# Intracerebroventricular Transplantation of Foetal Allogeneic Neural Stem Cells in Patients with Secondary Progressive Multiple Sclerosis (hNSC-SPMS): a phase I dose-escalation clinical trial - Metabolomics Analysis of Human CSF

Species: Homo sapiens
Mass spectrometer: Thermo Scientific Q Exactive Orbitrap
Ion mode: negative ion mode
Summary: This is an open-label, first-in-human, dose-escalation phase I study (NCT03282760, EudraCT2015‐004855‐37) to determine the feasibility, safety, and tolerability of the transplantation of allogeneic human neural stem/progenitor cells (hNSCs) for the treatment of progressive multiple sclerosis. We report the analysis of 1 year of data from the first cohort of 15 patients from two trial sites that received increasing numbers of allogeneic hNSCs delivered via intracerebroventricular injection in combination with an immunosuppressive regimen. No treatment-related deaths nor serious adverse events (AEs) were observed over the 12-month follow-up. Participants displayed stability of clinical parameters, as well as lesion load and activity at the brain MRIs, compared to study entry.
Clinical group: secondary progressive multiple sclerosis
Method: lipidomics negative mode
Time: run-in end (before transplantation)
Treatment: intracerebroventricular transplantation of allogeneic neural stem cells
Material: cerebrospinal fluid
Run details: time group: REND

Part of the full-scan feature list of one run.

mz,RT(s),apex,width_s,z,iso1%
264.952,73,1.6e4,7,-,-
194.981,73,1.5e4,12,-,-
329.021,73,1.3e4,7,-,-
235.109,73,1.1e4,5,-,-
134.071,73,8.4e3,5,-,-
149.071,73,7.6e4,16,-,-
159.055,73,1.4e4,58,-,-
222.684,74,9.7e4,2,-,-
238.678,74,2.9e4,5,-,-
200.728,74,1.2e4,3,-,-
179.070,74,9.3e3,2,-,-
184.134,74,8.3e3,3,-,-
215.129,74,7.8e3,2,-,-
158.974,74,9.0e4,7,-,-
248.079,74,4.0e4,21,-,-
157.097,75,4.7e4,58,-,-
237.992,75,1.7e4,7,-,-
154.106,75,1.2e4,6,-,-
230.130,75,9.2e3,2,-,-
137.071,75,1.1e5,13,-,-
165.085,75,1.0e4,11,-,-
191.101,75,9.3e3,5,-,-
150.066,75,9.2e4,2,-,-
167.118,75,1.4e4,46,-,-
304.167,75,1.3e4,3,-,-
218.043,75,1.2e4,4,-,-
240.136,75,1.0e4,5,-,-
308.198,75,9.4e3,3,-,-
375.042,75,8.3e3,9,-,-
271.166,76,1.1e4,6,-,-
284.170,76,1.1e4,7,-,-
302.028,76,8.1e3,3,-,-
226.007,76,1.6e4,5,-,-
258.124,76,1.2e4,8,-,-
296.161,76,1.2e4,2,-,-
218.094,76,1.1e4,5,-,-
212.111,76,1.1e4,3,-,-
298.177,76,1.0e4,5,-,-
277.156,76,9.8e3,2,-,-
245.104,76,9.0e3,3,-,-
194.905,77,1.8e4,36,-,-
171.077,77,1.3e4,13,-,-
197.117,77,9.2e3,4,-,-
270.135,77,5.1e4,6,-,-
159.014,77,3.6e4,57,-,-
279.172,77,2.4e4,10,-,-
216.123,77,2.4e4,13,-,-
140.082,77,1.9e4,54,-,-
144.102,77,1.9e4,52,-,-
194.081,77,1.2e4,7,-,-
271.228,77,1.0e4,4,-,-
343.037,78,1.1e5,76,-,-
300.044,78,1.8e4,16,-,-
142.086,78,1.3e4,54,-,-
341.208,78,1.2e4,9,-,-
184.117,78,1.2e4,3,-,-
249.124,78,1.1e4,2,-,-
143.045,78,6.2e4,3,-,-
157.035,78,4.8e4,14,-,-
201.322,78,2.1e4,15,-,-
271.941,78,1.2e4,5,-,-
129.054,78,1.0e4,10,-,-
241.119,78,1.6e4,10,-,-
288.182,78,1.5e4,11,-,-
203.904,78,1.2e4,7,-,-
228.025,78,1.2e4,2,-,-
131.035,78,9.0e3,4,-,-
223.379,79,9.9e4,2,-,-
148.076,79,4.6e4,27,-,-
242.221,79,1.8e4,14,-,-
194.130,79,1.3e4,3,-,-
392.966,79,1.3e4,4,-,-
159.938,79,8.0e3,2,-,-
146.965,79,5.8e4,20,-,-
233.129,79,2.3e4,59,-,-
375.025,79,2.0e4,10,-,-
327.193,79,1.8e4,19,-,-
244.121,79,1.2e4,3,-,-
141.052,79,1.1e4,9,-,-
189.124,79,1.1e4,13,-,-
227.165,80,2.7e4,60,-,-
243.125,80,1.6e4,7,-,-
200.173,80,1.3e4,17,-,-
129.091,80,8.5e3,10,-,-
206.129,80,1.8e4,58,-,-
267.136,80,1.5e4,8,-,-
164.090,80,1.2e4,4,-,-
153.102,81,7.7e4,5,-,-
447.134,81,7.6e4,5,1,30
171.138,81,6.3e4,64,-,-
201.061,81,3.8e4,8,-,-
148.076,81,3.7e4,2,-,-
251.140,81,1.9e4,19,-,-
281.151,81,1.7e4,8,-,-
595.122,81,1.7e4,15,-,-
361.012,81,1.5e4,11,-,-
282.183,81,1.4e4,3,-,-
184.108,81,1.3e4,7,-,-
127.000,81,1.1e4,9,-,-
128.034,81,8.2e3,7,-,-
